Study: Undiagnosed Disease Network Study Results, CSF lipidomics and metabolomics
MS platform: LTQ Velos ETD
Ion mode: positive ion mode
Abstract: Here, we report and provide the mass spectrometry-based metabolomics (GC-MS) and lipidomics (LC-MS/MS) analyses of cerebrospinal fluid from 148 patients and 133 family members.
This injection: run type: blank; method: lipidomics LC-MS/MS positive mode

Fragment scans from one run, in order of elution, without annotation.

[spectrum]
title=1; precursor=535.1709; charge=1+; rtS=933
M/Z, intensity
526.883, 73
525.948, 21
518.409, 29
517.420, 100
516.676, 16
505.229, 15
491.200, 21
489.383, 32
477.202, 73
475.208, 79
449.921, 26
447.300, 21
415.263, 19
403.214, 17
385.188, 33
363.185, 17
335.213, 15
327.203, 15

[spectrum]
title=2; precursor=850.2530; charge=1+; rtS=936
M/Z, intensity
806.126, 3
599.021, 4
429.091, 8
415.032, 5
359.030, 23
355.071, 100
341.018, 36
299.063, 15
292.792, 4
285.010, 30
281.052, 35
266.999, 13
225.043, 9
223.064, 15
221.137, 3
221.084, 6
149.045, 11
106.848, 3

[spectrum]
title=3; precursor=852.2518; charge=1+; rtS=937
M/Z, intensity
817.280, 100
816.460, 26
815.191, 4
800.990, 5
579.069, 8
505.191, 6
504.276, 5
447.189, 8
446.110, 5
445.122, 7
431.119, 7
429.092, 4
373.182, 6
371.133, 9
357.078, 12
356.104, 11
355.108, 19
281.032, 4

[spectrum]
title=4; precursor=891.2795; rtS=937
M/Z, intensity
858.972, 18
831.542, 100
805.862, 34
783.361, 20
759.373, 28
741.245, 25
677.540, 19
643.194, 45
637.370, 23
629.489, 26
625.685, 25
621.430, 20
604.252, 30
579.291, 21
567.483, 19
543.563, 24
538.551, 29
353.396, 22

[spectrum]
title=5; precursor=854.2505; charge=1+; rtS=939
M/Z, intensity
819.212, 100
818.543, 29
817.264, 6
803.024, 4
580.254, 4
507.163, 4
506.115, 4
505.091, 7
449.160, 4
447.101, 9
431.139, 5
373.084, 7
372.108, 5
359.123, 5
358.102, 5
357.039, 23
356.151, 9
355.064, 10

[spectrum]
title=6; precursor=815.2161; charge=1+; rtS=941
M/Z, intensity
798.383, 18
797.337, 30
796.575, 16
771.120, 19
757.202, 29
755.454, 65
739.614, 35
737.336, 17
730.014, 16
727.925, 16
715.235, 16
695.982, 18
665.356, 28
643.388, 23
585.212, 23
503.128, 28
429.057, 21
355.169, 100

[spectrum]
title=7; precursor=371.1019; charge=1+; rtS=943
M/Z, intensity
355.071, 82
350.052, 2
339.039, 4
299.063, 6
285.011, 100
281.052, 8
268.977, 3
267.000, 60
205.210, 1
149.046, 7
129.053, 1
91.058, 2

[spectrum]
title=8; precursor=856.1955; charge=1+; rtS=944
M/Z, intensity
821.249, 100
820.490, 31
357.080, 15

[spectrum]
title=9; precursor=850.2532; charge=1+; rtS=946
M/Z, intensity
801.734, 6
733.023, 7
669.070, 6
633.135, 5
429.092, 7
359.029, 24
355.071, 100
341.019, 32
299.062, 17
296.326, 6
294.935, 6
285.011, 23
281.052, 26
266.997, 9
225.043, 7
223.065, 14
149.044, 12
101.903, 6

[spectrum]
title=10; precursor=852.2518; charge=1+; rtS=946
M/Z, intensity
817.165, 100
815.764, 6
801.240, 5
579.178, 6
505.138, 6
504.182, 4
503.169, 3
447.173, 9
446.020, 4
445.018, 4
431.138, 6
429.175, 3
373.154, 5
372.293, 3
371.148, 8
357.139, 13
356.155, 9
355.072, 13

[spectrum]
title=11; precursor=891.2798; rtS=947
M/Z, intensity
873.190, 82
861.574, 27
847.279, 100
829.233, 56
828.241, 24
822.420, 69
791.443, 42
787.171, 27
727.510, 68
725.271, 32
645.320, 38
578.866, 24
562.518, 46
537.502, 39
511.614, 28
501.130, 39
445.097, 57
353.222, 78

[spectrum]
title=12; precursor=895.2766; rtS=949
M/Z, intensity
879.280, 42
878.122, 32
877.118, 100
859.544, 60
851.376, 35
849.295, 46
837.036, 30
824.251, 47
765.540, 42
747.418, 31
667.489, 30
605.422, 26
587.054, 32
573.252, 40
569.374, 29
564.800, 39
533.189, 30
365.208, 26

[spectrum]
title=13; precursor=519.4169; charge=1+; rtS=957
M/Z, intensity
510.616, 13
507.719, 12
503.317, 11
502.254, 41
501.325, 100
483.364, 25
475.510, 16
461.283, 45
459.198, 53
445.290, 14
435.026, 31
434.042, 13
419.261, 13
405.306, 13
389.211, 12
387.154, 18
369.128, 10
213.129, 10

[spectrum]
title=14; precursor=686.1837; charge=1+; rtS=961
M/Z, intensity
429.090, 18
371.102, 4
359.030, 9
355.071, 100
341.019, 15
299.062, 36
297.083, 6
285.011, 15
281.052, 59
267.000, 10
225.044, 17
223.064, 59
209.012, 2
207.033, 7
149.045, 2

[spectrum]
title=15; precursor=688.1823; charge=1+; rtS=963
M/Z, intensity
431.088, 21
429.088, 11
357.069, 100
356.071, 40
355.071, 90
343.016, 13
341.018, 11
301.061, 27
300.064, 13
299.062, 43
285.011, 21
283.049, 39
282.053, 23
281.052, 65
225.058, 30
224.065, 22
223.064, 92
207.033, 10

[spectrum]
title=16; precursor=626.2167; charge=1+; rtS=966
M/Z, intensity
523.831, 6
497.802, 4
429.089, 7
371.105, 7
359.032, 13
355.071, 100
341.019, 17
299.062, 18
285.010, 25
281.052, 34
267.000, 14
262.087, 5
225.043, 9
223.064, 34
207.030, 5
184.131, 5
181.016, 5
138.083, 4

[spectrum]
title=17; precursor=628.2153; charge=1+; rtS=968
M/Z, intensity
611.478, 12
610.192, 4
521.193, 8
470.373, 4
447.121, 52
446.137, 16
445.106, 16
430.897, 2
415.277, 4
373.086, 100
372.098, 41
371.063, 51
357.124, 11
356.089, 6
355.087, 7
225.080, 2
223.134, 3
221.060, 2

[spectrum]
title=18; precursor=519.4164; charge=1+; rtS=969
M/Z, intensity
503.194, 42
502.305, 36
501.271, 100
484.211, 12
475.159, 19
461.333, 50
459.132, 50
445.243, 12
443.241, 11
436.923, 11
435.081, 30
434.101, 24
431.256, 17
415.197, 11
389.325, 14
313.235, 13
299.070, 16
281.167, 37

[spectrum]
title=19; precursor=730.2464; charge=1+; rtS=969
M/Z, intensity
429.090, 19
415.036, 2
371.103, 6
359.030, 40
355.071, 100
341.019, 56
299.062, 15
297.084, 3
285.010, 23
281.052, 27
267.000, 14
251.096, 7
225.043, 11
223.064, 14
221.085, 8
207.033, 4
149.045, 12
147.066, 4

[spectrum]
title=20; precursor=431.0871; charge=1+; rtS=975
M/Z, intensity
361.005, 11
360.223, 2
359.027, 2
343.022, 100
342.129, 18
341.022, 17

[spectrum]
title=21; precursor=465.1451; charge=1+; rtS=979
M/Z, intensity
432.087, 29
390.275, 6
362.028, 75
361.027, 29
360.030, 19
344.017, 100
343.017, 50
342.021, 19
299.882, 6
151.041, 8
149.046, 19
105.102, 5

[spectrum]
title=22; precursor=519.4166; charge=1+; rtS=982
M/Z, intensity
502.192, 32
501.360, 100
483.357, 19
476.230, 18
475.081, 21
462.180, 14
461.345, 50
460.235, 20
459.231, 63
457.151, 21
443.176, 24
433.951, 25
417.116, 15
415.264, 14
387.240, 23
384.719, 16
371.303, 14
358.309, 13

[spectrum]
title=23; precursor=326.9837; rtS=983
M/Z, intensity
326.986, 100
310.962, 1
215.071, 2
133.086, 1
98.984, 1

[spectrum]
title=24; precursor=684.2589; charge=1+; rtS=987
M/Z, intensity
569.405, 3
539.780, 2
429.091, 4
415.034, 4
400.987, 4
371.102, 3
359.031, 7
355.071, 100
341.019, 14
299.063, 14
297.085, 2
285.011, 20
281.052, 21
267.000, 13
225.043, 3
223.065, 14
221.085, 12
149.045, 6

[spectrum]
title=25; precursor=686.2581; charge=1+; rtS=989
M/Z, intensity
667.932, 8
361.028, 10
357.068, 100
356.072, 44
355.072, 64
343.010, 18
318.018, 10
299.064, 14
287.009, 15
286.011, 8
285.009, 19
281.052, 18
267.004, 11
247.734, 9
223.067, 19
221.084, 13
172.895, 8
149.045, 12

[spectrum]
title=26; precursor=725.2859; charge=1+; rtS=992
M/Z, intensity
717.229, 79
708.333, 34
707.354, 100
691.583, 12
689.237, 13
681.260, 18
667.243, 20
665.148, 49
663.334, 10
641.006, 19
639.836, 27
637.245, 25
595.328, 15
563.219, 13
509.265, 10
481.194, 15
295.174, 11
221.144, 10

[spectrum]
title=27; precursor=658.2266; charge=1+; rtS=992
M/Z, intensity
313.096, 4
312.100, 2
311.099, 5
239.077, 41
238.081, 29
237.080, 100
165.057, 2
163.061, 7

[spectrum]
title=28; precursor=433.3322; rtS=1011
M/Z, intensity
416.203, 24
415.229, 16
397.278, 3
389.217, 3
375.076, 5
373.054, 5
359.219, 4
322.997, 5
320.902, 10
307.180, 19
293.148, 27
289.092, 100
275.132, 80
149.056, 18
141.089, 71
127.065, 58
99.090, 19
85.100, 40

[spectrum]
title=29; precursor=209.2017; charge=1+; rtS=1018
M/Z, intensity
192.221, 21
191.105, 100
182.210, 44
177.224, 4
173.161, 5
167.126, 35
165.199, 3
152.135, 20
151.142, 10
149.001, 65
139.181, 25
135.181, 6
127.093, 2
125.167, 3
124.151, 8
121.098, 6
113.040, 2
109.115, 2

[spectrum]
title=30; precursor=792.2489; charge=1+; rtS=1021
M/Z, intensity
757.171, 23
743.089, 100
741.751, 10
521.120, 7
505.077, 27
504.202, 12
503.116, 11
447.062, 11
446.124, 4
445.126, 5
431.116, 9
430.065, 4
429.078, 5
373.003, 6
372.014, 4
371.174, 6
355.101, 6
281.121, 3

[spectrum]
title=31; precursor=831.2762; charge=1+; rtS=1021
M/Z, intensity
825.495, 32
814.370, 40
813.338, 100
805.164, 36
801.531, 30
773.355, 43
771.454, 94
767.953, 59
746.112, 76
743.034, 41
733.540, 32
701.479, 35
698.708, 34
681.354, 34
647.093, 56
563.226, 29
385.205, 52
341.255, 32

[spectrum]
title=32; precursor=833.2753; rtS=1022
M/Z, intensity
816.587, 29
815.466, 100
797.351, 15
789.246, 18
775.091, 22
773.535, 13
748.232, 12
747.262, 9
745.578, 10
744.973, 9
731.984, 11
728.937, 9
703.454, 10
645.492, 9
623.164, 13
490.350, 10
356.141, 16
355.128, 28

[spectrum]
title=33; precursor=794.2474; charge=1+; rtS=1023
M/Z, intensity
759.242, 19
745.044, 100
743.466, 7
729.216, 3
523.154, 5
521.149, 4
507.177, 14
506.182, 9
505.195, 11
504.266, 7
449.123, 5
447.106, 5
433.121, 5
431.068, 9
429.185, 3
373.123, 7
357.127, 4
283.077, 3

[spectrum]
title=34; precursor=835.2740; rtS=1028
M/Z, intensity
818.542, 75
817.325, 100
803.391, 26
799.616, 14
791.124, 34
777.395, 18
776.570, 28
775.245, 93
753.464, 28
750.177, 62
733.695, 15
723.320, 15
685.500, 22
645.516, 18
635.415, 21
545.206, 19
386.283, 17
285.158, 13

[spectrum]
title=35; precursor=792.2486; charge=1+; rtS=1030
M/Z, intensity
757.241, 30
743.224, 100
742.133, 16
727.142, 4
521.163, 8
519.147, 6
505.141, 39
504.165, 11
503.044, 16
447.154, 9
446.328, 5
445.153, 5
431.222, 10
429.176, 6
373.125, 5
371.192, 7
355.011, 7
280.970, 6

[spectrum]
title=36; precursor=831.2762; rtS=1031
M/Z, intensity
814.549, 23
813.570, 100
812.881, 30
795.139, 27
787.074, 32
773.324, 40
771.249, 49
768.421, 28
757.494, 38
747.172, 41
746.300, 65
743.116, 23
701.354, 22
578.414, 21
527.449, 26
455.805, 20
441.219, 26
385.221, 27

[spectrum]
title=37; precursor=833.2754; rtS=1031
M/Z, intensity
816.618, 64
815.669, 100
803.224, 15
797.315, 14
789.134, 22
775.314, 23
773.418, 17
763.706, 9
759.590, 15
748.258, 14
717.141, 11
689.490, 14
659.357, 16
429.215, 10
412.314, 9
356.178, 14
355.150, 23
281.004, 10

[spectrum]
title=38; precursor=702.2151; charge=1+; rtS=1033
M/Z, intensity
686.054, 6
685.290, 97
683.874, 28
667.224, 57
651.161, 11
642.551, 6
641.758, 8
618.109, 6
617.291, 16
595.097, 100
579.153, 11
573.044, 8
563.070, 8
523.074, 7
517.297, 6
503.423, 22
227.220, 6
163.115, 6

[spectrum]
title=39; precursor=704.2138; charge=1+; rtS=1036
M/Z, intensity
696.213, 38
695.223, 90
687.598, 49
686.304, 68
669.177, 31
660.341, 24
641.227, 14
623.105, 19
622.055, 12
619.126, 45
617.333, 11
597.163, 100
596.472, 18
574.445, 12
569.065, 20
483.472, 17
471.277, 11
170.963, 11

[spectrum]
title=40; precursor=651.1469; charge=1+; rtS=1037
M/Z, intensity
475.005, 36
418.997, 17
415.040, 4
400.986, 67
359.030, 25
355.071, 27
341.019, 36
299.063, 13
285.011, 18
281.052, 20
267.000, 9
239.096, 32
225.044, 29
221.085, 100
207.033, 12
167.056, 8
149.045, 80
147.066, 26

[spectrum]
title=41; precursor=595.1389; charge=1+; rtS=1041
M/Z, intensity
586.153, 82
578.344, 21
577.341, 100
576.423, 33
563.131, 63
559.085, 21
551.278, 28
537.304, 59
536.485, 28
535.266, 67
534.650, 35
507.222, 26
491.171, 39
481.563, 18
475.090, 29
465.161, 28
421.153, 19
403.094, 32

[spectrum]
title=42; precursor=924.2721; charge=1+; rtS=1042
M/Z, intensity
429.091, 13
415.038, 5
371.103, 5
359.030, 29
355.071, 100
344.978, 2
341.019, 45
324.988, 2
299.063, 20
285.011, 33
281.052, 35
267.000, 18
225.044, 13
223.065, 12
221.085, 6
207.033, 4
149.045, 12
147.066, 3

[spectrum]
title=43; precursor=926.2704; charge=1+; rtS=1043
M/Z, intensity
361.028, 13
360.031, 17
359.030, 26
357.068, 48
356.071, 47
355.070, 100
343.017, 29
342.018, 18
341.018, 39
299.064, 21
285.010, 39
282.051, 13
281.052, 33
267.000, 18
225.045, 13
223.065, 16
221.085, 13
149.045, 22

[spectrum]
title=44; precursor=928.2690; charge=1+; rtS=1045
M/Z, intensity
893.103, 100
891.928, 7
891.264, 4
505.095, 3
448.120, 3
447.189, 6
446.190, 3
433.102, 7
432.158, 10
431.075, 21
430.201, 11
429.015, 8
373.062, 5
371.066, 5
359.069, 3
357.089, 14
356.073, 8
355.162, 7

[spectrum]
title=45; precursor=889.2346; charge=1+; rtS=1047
M/Z, intensity
871.269, 25
859.595, 11
831.977, 11
829.536, 17
804.327, 28
787.185, 15
766.591, 11
759.409, 10
747.151, 9
739.176, 19
713.014, 10
701.530, 11
563.294, 12
502.868, 14
429.068, 100
354.998, 49
341.083, 14
299.161, 11

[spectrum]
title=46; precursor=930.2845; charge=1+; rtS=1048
M/Z, intensity
895.181, 100
894.473, 36
433.050, 22
431.170, 17

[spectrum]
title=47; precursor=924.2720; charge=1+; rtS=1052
M/Z, intensity
429.089, 10
415.037, 6
396.435, 3
371.102, 7
359.031, 29
355.071, 100
341.019, 48
327.695, 3
303.752, 3
299.064, 15
285.010, 34
281.052, 30
267.000, 16
225.044, 12
223.064, 12
221.083, 5
207.030, 4
149.045, 16

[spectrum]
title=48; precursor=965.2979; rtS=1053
M/Z, intensity
948.916, 15
948.048, 14
947.252, 100
926.107, 28
906.314, 22
905.688, 15
903.267, 14
881.144, 25
879.833, 20
815.181, 12
807.241, 38
776.791, 18
723.011, 12
690.004, 14
657.100, 13
517.387, 12
368.190, 15
309.174, 13

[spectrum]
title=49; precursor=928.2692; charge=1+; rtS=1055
M/Z, intensity
893.167, 100
891.684, 5
655.226, 4
505.117, 5
447.156, 5
445.147, 3
433.195, 8
432.116, 11
431.133, 21
430.153, 11
429.075, 8
373.113, 6
372.081, 4
371.113, 4
357.104, 15
356.176, 9
355.085, 6
343.076, 3

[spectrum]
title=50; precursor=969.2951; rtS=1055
M/Z, intensity
951.723, 100
951.025, 90
930.444, 42
925.261, 43
911.091, 78
909.748, 66
905.846, 49
883.998, 51
881.948, 53
869.053, 42
791.325, 70
787.552, 57
701.428, 46
636.414, 56
507.116, 38
505.096, 41
480.039, 66
315.294, 79

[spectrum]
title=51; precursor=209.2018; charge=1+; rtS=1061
M/Z, intensity
192.165, 22
191.083, 100
182.221, 60
177.028, 3
168.063, 3
167.067, 44
166.164, 6
163.182, 6
153.131, 14
152.169, 24
151.131, 12
148.977, 57
139.156, 24
138.116, 2
135.149, 5
124.151, 9
121.056, 5
112.988, 4

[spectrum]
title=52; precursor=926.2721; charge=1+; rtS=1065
M/Z, intensity
908.066, 12
891.360, 100
890.703, 26
889.866, 9
868.385, 8
841.127, 14
653.188, 5
445.059, 6
431.162, 23
430.104, 13
429.104, 25
372.242, 7
371.148, 10
357.107, 12
356.132, 11
355.056, 14
341.060, 6
281.073, 5

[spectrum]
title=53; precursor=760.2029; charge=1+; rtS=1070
M/Z, intensity
429.090, 11
415.038, 2
371.103, 6
359.030, 11
355.071, 100
341.019, 16
339.039, 1
299.063, 29
297.083, 4
285.011, 24
281.052, 49
267.000, 14
225.044, 15
223.065, 43
209.013, 1
207.033, 6
149.045, 4
147.066, 1

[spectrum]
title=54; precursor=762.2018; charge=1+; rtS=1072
M/Z, intensity
359.030, 11
357.069, 81
356.072, 56
355.071, 100
343.017, 13
341.019, 15
301.060, 17
300.063, 15
299.062, 36
287.008, 13
285.011, 31
283.049, 28
282.052, 23
281.052, 63
267.000, 19
225.047, 25
224.065, 16
223.064, 68

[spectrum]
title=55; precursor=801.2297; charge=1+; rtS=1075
M/Z, intensity
792.403, 23
783.608, 27
782.920, 29
765.598, 18
759.601, 14
757.542, 29
743.314, 46
741.184, 100
727.547, 13
716.224, 50
699.167, 14
697.178, 16
685.418, 12
671.401, 13
611.687, 13
525.512, 12
467.175, 18
439.368, 12

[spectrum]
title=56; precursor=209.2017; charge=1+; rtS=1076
M/Z, intensity
192.079, 19
191.050, 100
182.216, 64
181.203, 8
173.112, 4
167.126, 59
166.143, 5
165.209, 4
163.100, 11
153.179, 13
152.175, 28
151.095, 6
149.064, 60
139.165, 24
124.127, 8
123.059, 5
113.103, 3
100.094, 17

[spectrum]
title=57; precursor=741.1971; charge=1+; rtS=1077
M/Z, intensity
600.506, 12
599.502, 20
475.003, 23
460.953, 46
415.037, 11
400.985, 22
359.031, 17
355.072, 11
341.018, 25
299.061, 20
285.011, 12
281.052, 30
239.095, 24
225.044, 36
221.085, 100
207.032, 11
149.045, 83
147.066, 32

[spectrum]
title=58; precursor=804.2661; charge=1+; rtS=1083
M/Z, intensity
787.696, 1
769.213, 3
768.010, 1
741.760, 2
741.135, 100
739.916, 7
738.951, 1
725.134, 6
519.128, 10
503.079, 48
445.120, 11
429.918, 1
429.077, 22
371.111, 12
355.153, 11
341.100, 1
299.085, 2
281.065, 9

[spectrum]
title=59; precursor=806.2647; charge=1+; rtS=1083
M/Z, intensity
771.307, 4
743.093, 100
727.333, 3
521.163, 5
505.081, 23
504.142, 8
503.096, 10
446.239, 3
445.133, 3
431.169, 10
430.159, 4
429.160, 7
373.156, 4
371.131, 5
357.068, 4
355.229, 3
283.147, 3
281.083, 3

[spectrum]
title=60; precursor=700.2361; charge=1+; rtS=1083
M/Z, intensity
429.090, 7
371.103, 5
359.030, 19
355.071, 100
341.019, 32
339.038, 1
299.063, 22
297.083, 3
285.011, 27
281.052, 37
268.979, 1
267.000, 16
225.044, 10
223.064, 20
221.085, 3
207.033, 4
149.045, 9
147.066, 2
